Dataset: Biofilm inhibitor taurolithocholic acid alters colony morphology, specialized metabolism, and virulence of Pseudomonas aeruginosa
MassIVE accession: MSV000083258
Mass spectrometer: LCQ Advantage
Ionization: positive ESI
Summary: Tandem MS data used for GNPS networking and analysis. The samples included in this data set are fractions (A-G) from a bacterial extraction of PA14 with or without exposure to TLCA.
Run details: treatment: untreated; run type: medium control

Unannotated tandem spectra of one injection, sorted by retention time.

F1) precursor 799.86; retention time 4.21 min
No.|m/z|相対強度
1|242.65|24
2|426.73|21
3|622.73|64
4|658.42|59
5|708.54|49
6|763.29|30
7|790.94|14
8|800.18|100

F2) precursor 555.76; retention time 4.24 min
No.|m/z|相対強度
1|285.01|13
2|300.71|25
3|360.75|9
4|390.76|100
5|406.68|12
6|418.82|9
7|499.10|8
8|520.17|9
9|536.00|11
10|556.13|70

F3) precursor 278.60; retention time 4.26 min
No.|m/z|相対強度
1|112.58|8
2|148.71|46
3|165.90|13
4|166.63|100
5|203.80|31
6|204.53|39
7|231.86|13
8|232.66|6
9|261.01|22
10|278.91|60

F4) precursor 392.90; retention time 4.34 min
No.|m/z|相対強度
1|148.85|66
2|149.84|36
3|166.77|22
4|167.66|14
5|259.97|19
6|260.61|18
7|261.42|47
8|278.75|49
9|279.66|100
10|280.63|10

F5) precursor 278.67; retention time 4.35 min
No.|m/z|相対強度
1|148.81|55
2|166.57|100
3|194.08|11
4|202.42|8
5|204.43|97
6|222.42|9
7|259.69|20
8|260.63|7
9|262.00|13
10|278.97|24

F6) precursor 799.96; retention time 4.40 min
No.|m/z|相対強度
1|403.97|10
2|428.81|38
3|526.57|13
4|606.88|25
5|625.22|36
6|712.01|41
7|716.95|12
8|763.84|23
9|767.29|16
10|799.68|100

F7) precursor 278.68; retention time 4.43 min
No.|m/z|相対強度
1|81.91|14
2|133.61|9
3|148.62|25
4|162.84|4
5|166.55|60
6|204.59|100
7|214.55|6
8|260.55|8
9|261.66|5
10|278.61|24

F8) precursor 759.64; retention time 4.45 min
No.|m/z|相対強度
1|280.77|16
2|297.84|22
3|298.56|52
4|299.57|40
5|312.31|11
6|428.77|26
7|429.72|35
8|502.72|32
9|503.67|100
10|504.72|15

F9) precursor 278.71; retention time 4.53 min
No.|m/z|相対強度
1|149.02|7
2|166.05|4
3|166.68|39
4|180.68|7
5|196.75|10
6|204.47|100
7|218.82|5
8|250.05|4
9|260.12|6
10|278.93|14

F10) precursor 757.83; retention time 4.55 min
No.|m/z|相対強度
1|266.59|12
2|280.79|10
3|282.62|14
4|298.41|100
5|312.53|13
6|314.49|8
7|354.80|8
8|358.39|20
9|428.69|24
10|502.68|54

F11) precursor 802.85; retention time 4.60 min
No.|m/z|相対強度
1|379.95|47
2|412.98|100
3|459.81|37
4|486.26|15
5|773.02|18

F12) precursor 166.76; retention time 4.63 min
No.|m/z|相対強度
1|107.88|2
2|119.84|27
3|120.77|38
4|148.75|83
5|162.74|10
6|164.83|4
7|166.75|100
